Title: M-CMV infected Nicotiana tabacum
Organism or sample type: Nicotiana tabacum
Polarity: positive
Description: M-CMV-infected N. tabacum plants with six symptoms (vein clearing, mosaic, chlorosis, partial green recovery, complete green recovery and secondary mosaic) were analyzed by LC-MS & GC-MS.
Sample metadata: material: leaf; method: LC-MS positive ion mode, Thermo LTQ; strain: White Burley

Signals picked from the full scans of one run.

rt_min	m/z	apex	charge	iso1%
2.77	400.9	4.6e5	1	35
2.77	477.7	9.8e4	1	35
2.77	331.2	8.9e4	-	-
2.77	231.1	7.3e4	-	-
2.78	200.1	2.9e7	1	10
2.78	202.0	9.5e6	1	10
2.78	398.9	1.1e6	1	21
2.78	398.2	2.5e5	-	-
2.78	402.9	1.5e5	1	5
2.78	272.9	1.4e5	1	21
2.78	231.7	1.2e5	1	26
2.78	851.8	7.9e4	1	40
2.78	478.3	7.9e4	-	-
2.79	222.1	1.6e5	-	-
2.79	224.2	1.1e5	1	22
2.82	96.1	8.3e5	-	-
2.83	169.1	2.5e5	-	-
2.83	370.1	1.9e5	1	16
2.83	406.1	8.7e4	1	22
2.83	430.4	7.2e4	1	34
2.84	312.2	9.1e4	1	22
2.85	252.1	9.7e4	1	21
2.85	257.2	7.4e4	1	21
2.86	420.2	2.3e5	1	18
2.87	188.1	1.7e5	1	12
2.88	288.1	3.2e5	1	19
2.89	204.1	2.3e5	-	-
2.89	388.3	1.3e5	1	35
2.91	312.1	1.7e5	1	16
2.91	700.2	9.1e4	1	43
2.92	217.2	1.1e5	-	-
2.95	365.2	8.3e4	1	24
2.96	95.5	3.0e5	-	-
2.97	377.3	2.7e5	1	20
2.97	124.0	1.1e5	-	-
2.99	268.1	9.9e4	1	16
2.99	244.0	7.9e6	1	16
2.99	246.0	7.6e6	1	11
2.99	488.8	5.1e5	1	29
2.99	490.8	2.5e5	1	21
2.99	486.8	2.2e5	-	-
2.99	488.0	1.4e5	-	-
2.99	266.0	7.5e4	-	-
3.03	197.1	6.6e5	-	-
3.03	198.1	2.0e5	-	-
3.03	214.0	1.2e5	-	-
3.03	219.1	1.0e5	-	-
3.03	196.0	6.4e5	-	-
3.03	432.3	1.7e5	1	19
3.03	212.9	1.3e5	-	-
3.03	218.2	9.1e4	-	-
3.04	195.3	1.3e5	-	-
3.05	411.4	7.3e4	1	22
3.06	406.0	2.4e5	1	20
3.08	370.1	1.1e5	1	22
3.08	162.0	1.1e5	-	-
3.09	96.1	8.1e5	-	-
3.12	182.1	8.5e4	-	-
3.12	218.1	7.9e4	-	-
3.15	201.1	1.2e5	-	-
3.16	537.2	2.5e5	1	32
3.16	476.5	8.5e4	1	31
3.18	238.2	7.5e4	-	-
3.18	400.1	1.2e5	1	30
3.19	193.1	1.3e5	-	-
3.22	449.9	3.1e5	1	27
3.22	448.6	7.3e4	-	-
3.22	234.1	8.6e6	1	11
3.22	217.2	1.2e6	1	11
3.22	455.0	7.1e5	1	22
3.22	449.6	6.0e5	-	-
3.22	239.1	3.6e5	1	14
3.22	139.1	8.6e4	-	-
3.25	188.1	1.7e5	-	-
3.25	210.1	7.2e4	-	-
3.25	214.0	7.3e4	-	-
3.26	266.1	6.2e5	1	11
3.26	271.1	1.2e5	-	-
3.27	172.2	8.2e4	-	-
3.29	236.1	1.5e6	1	11
3.29	241.1	1.3e5	-	-
3.32	225.1	8.9e4	-	-
3.32	288.3	8.9e4	1	22
3.33	321.1	2.5e5	1	16
3.33	338.1	1.1e5	1	21
3.33	343.2	9.3e4	1	24
3.38	95.6	3.3e5	-	-
3.39	321.1	1.9e5	-	-
3.44	473.5	6.9e4	1	30
3.45	151.1	1.4e6	1	19
3.46	150.2	1.2e5	-	-
3.46	197.1	2.8e5	-	-
3.46	214.0	2.0e5	1	15
3.46	192.0	1.6e5	1	15
3.52	326.2	7.4e4	1	29
3.53	305.1	7.0e4	1	23
3.55	390.4	5.4e5	1	33
3.55	95.7	4.2e5	-	-
3.55	87.0	1.0e5	-	-
3.56	389.3	9.3e5	-	-
3.56	388.5	1.2e5	-	-
3.57	388.3	8.7e4	-	-
3.57	315.3	6.9e4	-	-
3.58	218.2	5.5e5	1	16
3.59	199.0	7.0e6	1	16
3.59	204.1	8.5e5	1	18
3.59	377.0	2.7e5	-	-
3.60	198.0	2.6e7	-	-
3.60	181.2	5.1e6	-	-
3.60	203.1	2.9e6	-	-
3.60	182.2	1.4e6	1	20
3.60	180.2	9.0e5	-	-
3.60	377.7	9.0e5	1	40
3.60	383.0	5.8e5	-	-
3.60	384.0	3.2e5	1	32
3.60	360.7	2.2e5	1	36
3.60	179.3	8.9e4	-	-
3.60	446.1	7.2e4	-	-
3.61	135.1	6.0e5	-	-
3.61	151.1	2.1e5	-	-
3.61	382.1	1.6e5	-	-
3.61	136.1	1.5e5	-	-
3.61	202.2	3.1e5	-	-
3.61	611.2	8.8e4	-	-
3.63	841.4	1.7e5	1	40
3.65	262.3	2.7e5	1	21
3.65	242.0	1.0e5	1	17
3.66	322.2	1.3e5	1	20
3.67	95.5	2.2e5	-	-
3.68	164.1	7.3e4	-	-
3.70	823.2	7.9e4	1	46
3.71	96.1	1.1e6	-	-
3.72	659.2	8.7e4	1	26
3.75	371.0	2.7e5	1	25
3.75	393.3	1.9e5	1	23
3.75	387.8	9.5e4	1	26
3.76	280.1	2.0e5	1	16
3.76	285.2	7.8e4	-	-
3.78	522.4	2.9e5	-	-
3.78	523.4	2.3e5	1	45
3.78	839.2	1.3e5	1	46
3.81	105.8	1.0e5	-	-
3.81	316.0	7.3e4	1	35
3.83	151.1	2.2e5	-	-
3.83	182.0	1.4e5	-	-
3.83	150.1	6.9e5	-	-
3.83	167.0	1.5e5	-	-
3.83	172.0	7.3e4	-	-
3.84	180.1	3.6e5	-	-
3.86	378.1	8.5e4	-	-
3.86	254.0	1.9e5	1	16
3.90	473.9	2.3e5	1	21
3.90	457.1	1.5e5	1	21
3.90	479.4	1.0e5	1	21
3.92	373.1	1.3e5	1	19
3.92	194.2	2.8e5	-	-
3.92	171.2	8.2e4	-	-
3.93	228.0	2.8e5	1	14
3.93	233.1	1.1e5	-	-
3.96	206.1	6.8e5	1	11
3.96	211.1	2.0e5	-	-
3.96	189.0	7.7e4	-	-
3.99	196.0	1.8e5	-	-
3.99	319.1	3.9e5	-	-
3.99	301.2	2.0e5	-	-
3.99	320.1	1.9e5	1	31
3.99	324.3	1.7e5	-	-
3.99	302.2	1.4e5	-	-
3.99	325.3	9.8e4	-	-
3.99	318.1	9.5e4	-	-
3.99	625.2	8.4e4	-	-
3.99	300.3	7.3e4	-	-
4.01	195.1	1.4e5	-	-
4.01	221.9	4.5e5	1	12
4.01	190.1	3.7e5	1	12
4.01	227.1	2.2e5	-	-
4.01	172.2	1.7e5	-	-
4.01	204.1	1.4e5	-	-
4.01	173.1	1.1e5	-	-
4.07	823.3	2.0e5	1	42
4.11	181.1	6.2e5	1	16
4.12	95.6	4.0e5	-	-
4.12	838.0	2.1e5	1	32
4.12	821.2	1.6e5	1	51
4.12	823.3	9.5e4	-	-
4.12	843.5	8.3e4	1	47
4.12	244.0	8.1e4	1	20
4.16	102.0	1.1e5	1	12
4.17	209.0	2.6e5	1	17
4.18	548.2	1.8e5	1	52
4.18	294.1	1.2e5	1	34
4.18	969.1	8.6e4	1	52
4.19	348.3	1.3e5	1	19
4.19	805.3	8.1e4	1	39
4.20	278.3	4.8e6	1	22
4.21	342.3	1.6e5	1	34
4.21	407.3	8.4e4	1	27
4.21	402.1	7.7e4	1	18
4.23	212.0	1.7e6	1	22
4.23	195.1	1.6e5	-	-
4.23	217.1	7.5e4	-	-
4.23	250.2	7.0e4	-	-
4.24	211.3	2.2e5	-	-
4.28	954.6	1.3e5	1	72
4.29	450.3	1.2e6	1	22
4.29	455.3	6.6e5	1	23
4.32	318.1	3.3e5	1	23
4.32	323.3	1.1e5	1	22
4.33	246.3	1.3e5	1	21
4.34	359.3	1.2e5	1	36
4.34	190.1	7.8e4	-	-
4.37	372.1	1.8e5	1	17
4.38	96.1	1.2e6	-	-
4.38	93.0	1.2e5	-	-
4.38	220.1	8.7e4	1	19
4.39	97.8	1.4e5	-	-
4.44	824.9	7.6e4	1	46
4.45	860.4	7.0e4	1	72
4.45	807.4	4.5e6	1	44
4.45	829.5	1.2e6	1	43
4.48	954.5	2.0e5	1	78
4.51	291.1	1.1e5	1	20
4.51	305.3	7.3e4	1	23
4.51	347.3	9.7e4	-	-
4.53	293.2	1.0e5	1	26
4.54	403.3	1.0e5	1	32
4.55	96.7	3.6e6	-	-
4.55	374.2	1.6e5	1	31
4.55	420.2	7.8e4	1	30
4.57	470.2	2.7e6	1	24
4.57	475.4	8.4e5	1	24
4.57	453.4	1.2e5	1	26
4.57	926.8	8.5e4	-	-
4.58	394.2	5.9e5	1	26
4.58	399.4	2.4e5	1	23
4.60	288.1	5.2e5	1	17
4.60	293.3	2.5e5	1	21
4.61	805.3	1.2e5	1	41
4.62	226.0	9.9e6	-	-
4.62	227.0	2.8e6	1	15
4.62	209.2	1.1e6	-	-
4.62	231.1	3.9e5	-	-
4.62	210.2	3.0e5	1	22
4.62	232.2	1.3e5	1	20
4.62	432.0	9.7e4	-	-
4.62	435.9	9.0e4	1	23
4.62	439.0	8.3e4	-	-
4.62	440.1	7.2e4	-	-
4.63	208.2	2.7e5	-	-
4.63	432.8	2.1e5	-	-
4.64	490.2	1.0e6	1	24
4.64	495.3	1.7e5	-	-
4.65	390.2	7.6e4	-	-
4.66	502.2	2.4e5	1	29
4.66	507.5	1.1e5	1	35
4.66	256.0	8.7e4	-	-
4.67	331.0	2.9e5	-	-
4.67	332.1	1.3e5	1	33
4.67	314.3	8.8e4	-	-
4.67	336.3	7.3e4	-	-
4.68	426.3	7.6e4	1	34
4.71	235.2	8.7e4	-	-
4.73	223.0	8.1e4	-	-
4.73	234.0	7.2e4	-	-
4.73	365.4	7.0e4	1	36
4.75	502.1	4.3e5	1	29
4.75	507.5	2.2e5	1	31
4.76	827.6	7.8e4	1	64
4.77	215.9	5.6e5	1	14
4.77	805.4	3.2e5	1	43
4.77	199.0	2.3e5	1	21
4.77	221.1	1.1e5	1	19
4.80	422.3	9.0e4	1	25
4.81	95.8	5.6e5	-	-
4.81	274.4	1.6e5	1	27
4.81	527.6	8.0e4	1	24
4.83	346.1	6.5e6	1	18
4.83	679.0	1.5e6	1	33
4.83	351.3	1.1e6	1	24
4.83	213.0	2.3e5	-	-
4.83	656.8	2.3e5	-	-
4.83	311.2	2.0e5	1	12
4.83	293.2	1.5e5	1	16
4.83	227.3	7.3e4	-	-
4.83	158.2	1.8e5	-	-
4.83	310.3	8.2e4	-	-
4.84	214.2	7.2e4	-	-
4.85	244.2	3.6e5	1	22
4.85	266.3	1.1e5	1	27
4.85	240.2	8.2e4	1	23
4.88	363.4	1.2e5	1	20
4.88	450.2	1.0e5	1	27
4.88	228.2	2.8e5	1	18
4.88	282.3	1.4e5	1	21
4.88	186.2	9.1e4	-	-
4.91	86.4	8.4e4	-	-
4.91	372.0	2.8e5	1	26
4.91	377.4	1.8e5	1	19
4.91	790.5	1.0e5	-	-
4.92	340.1	1.1e5	1	25
4.92	287.4	1.0e5	-	-
4.92	345.5	9.1e4	-	-
4.93	288.4	9.3e4	-	-
4.93	372.3	1.2e5	-	-
4.94	388.0	1.4e6	-	-
4.94	393.4	1.0e6	1	22
4.94	303.3	4.7e5	1	34
4.94	197.1	1.8e5	-	-
4.94	355.5	1.8e5	-	-
4.94	195.1	1.4e5	-	-
4.94	761.6	7.0e4	-	-
4.95	762.5	3.3e5	-	-
4.95	291.3	1.7e5	1	26
4.95	730.7	8.9e4	1	58
4.95	348.2	1.8e6	1	20
4.95	353.4	6.2e5	-	-
4.95	404.1	5.9e5	1	27
4.95	354.3	2.5e5	-	-
4.95	763.2	2.4e5	1	44
4.95	682.9	2.0e5	-	-
4.95	387.3	1.8e5	-	-
4.95	213.1	1.0e5	-	-
4.95	739.5	8.2e4	1	49
4.95	677.6	7.7e4	-	-
4.95	730.1	7.4e4	-	-
4.95	375.4	7.3e4	-	-
4.96	389.1	2.3e5	1	20
4.96	225.2	1.2e5	1	26
4.96	371.3	9.1e4	-	-
4.97	277.3	1.4e5	-	-
4.97	368.2	1.0e5	1	32
4.98	158.2	1.0e5	-	-
4.99	96.0	9.2e5	-	-
5.00	502.2	1.4e5	1	31
5.00	507.4	9.4e4	1	27
5.03	698.7	1.3e5	1	41
5.05	356.1	2.2e6	1	26
5.05	361.4	8.2e5	1	23
5.05	317.4	2.9e5	1	23
5.05	311.3	2.1e5	-	-
5.05	352.1	1.9e5	-	-
5.05	694.0	8.7e4	1	60
5.05	344.3	7.1e4	-	-
5.06	355.6	2.2e5	-	-
5.07	328.2	5.0e5	1	21
5.07	275.2	3.0e5	1	21
5.07	333.3	2.0e5	-	-
5.08	96.0	9.5e5	-	-
5.08	312.1	8.9e4	-	-
5.09	626.2	1.0e5	1	22
5.09	631.5	9.7e4	1	33
5.11	509.5	7.6e4	1	43
5.12	337.3	6.3e5	-	-
5.12	332.2	1.2e6	1	20
5.12	652.1	9.2e4	-	-
5.12	436.4	7.9e4	-	-
5.12	659.5	7.2e4	1	25
5.13	432.2	1.8e6	1	24
5.13	437.4	3.2e5	1	25
5.13	95.7	2.8e5	-	-
5.13	294.1	1.2e5	-	-
5.14	431.5	2.6e5	-	-
5.14	248.2	2.0e5	-	-
5.14	338.2	2.5e5	1	32
5.14	303.3	2.5e5	-	-
5.14	343.4	1.9e5	1	31
5.14	305.2	1.7e5	1	19
5.14	234.0	1.3e5	-	-
5.14	657.5	8.3e4	1	36
5.14	330.3	7.2e4	-	-
5.15	352.2	1.0e5	-	-
5.16	640.2	8.4e5	1	30
5.16	645.5	7.1e5	1	31
5.18	328.2	1.7e5	-	-
5.18	287.2	1.3e5	-	-
5.19	238.1	7.0e4	-	-
5.20	294.2	7.7e4	-	-
5.21	244.1	4.8e5	1	16
5.21	687.5	1.7e5	1	37
5.21	340.2	1.6e5	-	-
5.21	375.4	1.3e5	-	-
5.21	249.3	8.6e4	-	-
5.21	682.3	8.2e4	-	-
5.21	310.2	7.1e4	-	-
5.21	370.2	7.6e5	1	22
5.21	407.4	2.5e5	1	28
5.21	195.1	1.5e5	-	-
5.21	95.3	1.1e5	-	-
5.21	321.3	9.0e4	-	-
5.22	699.7	1.1e5	1	64
5.22	299.4	1.0e5	-	-
5.22	731.7	8.2e4	1	40
5.23	654.2	1.4e6	1	31
5.23	659.5	9.6e5	1	32
5.23	727.1	8.4e4	1	35
5.23	374.2	7.2e4	-	-
5.23	322.4	8.0e4	-	-
5.24	324.4	6.6e6	1	25
5.24	323.6	1.3e6	-	-
5.24	346.4	1.0e6	1	25
